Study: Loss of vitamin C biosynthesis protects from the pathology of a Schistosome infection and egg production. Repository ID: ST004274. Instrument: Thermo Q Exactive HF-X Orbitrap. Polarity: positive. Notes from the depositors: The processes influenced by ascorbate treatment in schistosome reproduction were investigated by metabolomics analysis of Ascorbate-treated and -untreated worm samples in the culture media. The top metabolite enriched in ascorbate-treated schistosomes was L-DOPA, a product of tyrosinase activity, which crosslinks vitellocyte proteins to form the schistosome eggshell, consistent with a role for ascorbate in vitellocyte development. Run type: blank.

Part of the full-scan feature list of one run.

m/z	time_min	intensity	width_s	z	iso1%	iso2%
357.925	13.83	4.4e4	9	-	-	-
375.902	13.83	4.1e4	60	-	-	-
553.831	13.83	3.7e4	14	-	-	-
652.838	13.83	3.6e4	10	-	-	-
133.097	13.85	5.5e4	20	-	-	-
180.044	13.85	4.3e4	32	-	-	-
194.997	13.85	3.4e4	9	-	-	-
628.379	13.87	4.9e4	9	-	-	-
95.062	13.87	4.8e4	17	-	-	-
129.069	13.87	4.2e4	23	-	-	-
148.039	13.87	4.2e4	12	-	-	-
225.437	13.89	8.6e4	51	-	-	-
88.021	13.89	7.7e4	31	-	-	-
265.007	13.89	5.9e4	26	-	-	-
228.063	13.89	5.9e4	37	-	-	-
153.063	13.89	4.8e4	35	-	-	-
74.061	13.89	4.5e4	16	-	-	-
429.087	13.91	4.8e5	60	1	30	-
374.902	13.91	2.5e5	105	-	-	-
452.879	13.91	2.1e5	116	-	-	-
244.190	13.91	5.3e4	101	-	-	-
179.063	13.91	4.8e4	16	-	-	-
190.071	13.91	4.5e4	53	-	-	-
352.936	13.91	3.7e4	20	-	-	-
235.080	13.91	3.7e4	19	-	-	-
170.096	13.93	5.2e4	13	-	-	-
469.853	13.93	4.5e4	37	-	-	-
199.001	13.93	3.6e4	39	-	-	-
122.084	13.95	1.0e5	8	-	-	-
186.039	13.95	5.9e4	16	-	-	-
256.983	13.97	7.7e4	15	-	-	-
432.886	13.97	4.2e4	20	-	-	-
484.827	13.97	4.1e4	14	-	-	-
556.853	13.97	3.8e4	39	-	-	-
126.066	13.97	3.6e4	15	-	-	-
204.994	13.99	6.4e4	38	-	-	-
211.107	13.99	5.2e4	26	-	-	-
144.023	14.01	2.4e5	82	-	-	-
275.977	14.01	2.2e5	116	-	-	-
212.152	14.01	6.5e4	20	-	-	-
165.065	14.01	5.6e4	22	-	-	-
150.026	14.01	5.1e4	39	-	-	-
142.086	14.01	4.1e4	19	-	-	-
124.087	14.02	1.8e5	12	-	-	-
114.066	14.02	8.0e4	19	-	-	-
317.987	14.02	4.6e4	7	-	-	-
152.070	14.02	4.1e4	44	-	-	-
459.349	14.02	4.1e4	16	-	-	-
328.160	14.02	4.1e4	24	-	-	-
119.126	14.02	3.5e4	12	-	-	-
139.987	14.02	3.5e4	8	-	-	-
206.128	14.02	3.5e4	19	-	-	-
200.058	14.02	3.5e4	27	-	-	-
210.133	14.02	3.4e4	28	-	-	-
212.101	14.04	1.4e5	26	-	-	-
195.122	14.04	9.0e4	32	-	-	-
145.008	14.04	7.5e4	30	-	-	-
137.071	14.04	4.3e4	26	-	-	-
258.021	14.06	7.1e4	16	-	-	-
157.097	14.06	5.1e4	36	-	-	-
606.367	14.06	4.5e4	8	-	-	-
105.070	14.06	3.8e4	32	-	-	-
136.061	14.08	8.5e5	29	1	4	-
149.023	14.08	5.4e5	342	-	-	-
227.060	14.08	5.3e5	135	-	-	-
187.037	14.08	2.1e5	70	-	-	-
212.100	14.08	1.7e5	51	-	-	-
195.087	14.08	1.2e5	37	-	-	-
193.133	14.08	7.1e4	80	-	-	-
536.858	14.08	6.1e4	20	-	-	-
194.081	14.08	5.2e4	41	-	-	-
164.091	14.08	4.8e4	31	-	-	-
118.064	14.08	4.8e4	12	-	-	-
312.899	14.08	4.4e4	15	-	-	-
174.112	14.08	4.4e4	52	-	-	-
181.097	14.08	4.3e4	28	-	-	-
115.094	14.08	3.9e4	46	-	-	-
95.043	14.08	3.8e4	6	-	-	-
162.034	14.10	4.7e5	67	-	-	-
385.152	14.10	1.6e5	179	-	-	-
185.092	14.10	5.0e4	101	-	-	-
406.850	14.10	4.5e4	28	-	-	-
100.039	14.10	4.4e4	42	-	-	-
138.055	14.10	4.1e4	30	-	-	-
168.068	14.10	3.5e4	8	-	-	-
156.990	14.12	4.9e4	29	-	-	-
107.060	14.12	4.7e4	6	-	-	-
484.827	14.12	4.4e4	14	-	-	-
149.071	14.12	4.4e4	13	-	-	-
452.320	14.12	4.1e4	23	-	-	-
70.066	14.12	3.6e4	9	-	-	-
186.081	14.12	3.5e4	85	-	-	-
270.147	14.12	3.4e4	8	-	-	-
118.064	14.14	5.8e4	9	-	-	-
262.977	14.14	5.4e4	21	-	-	-
358.960	14.14	4.6e4	24	-	-	-
400.243	14.14	3.9e4	21	-	-	-
118.084	14.16	1.2e5	15	-	-	-
212.089	14.16	9.4e4	21	-	-	-
206.991	14.16	4.9e4	49	-	-	-
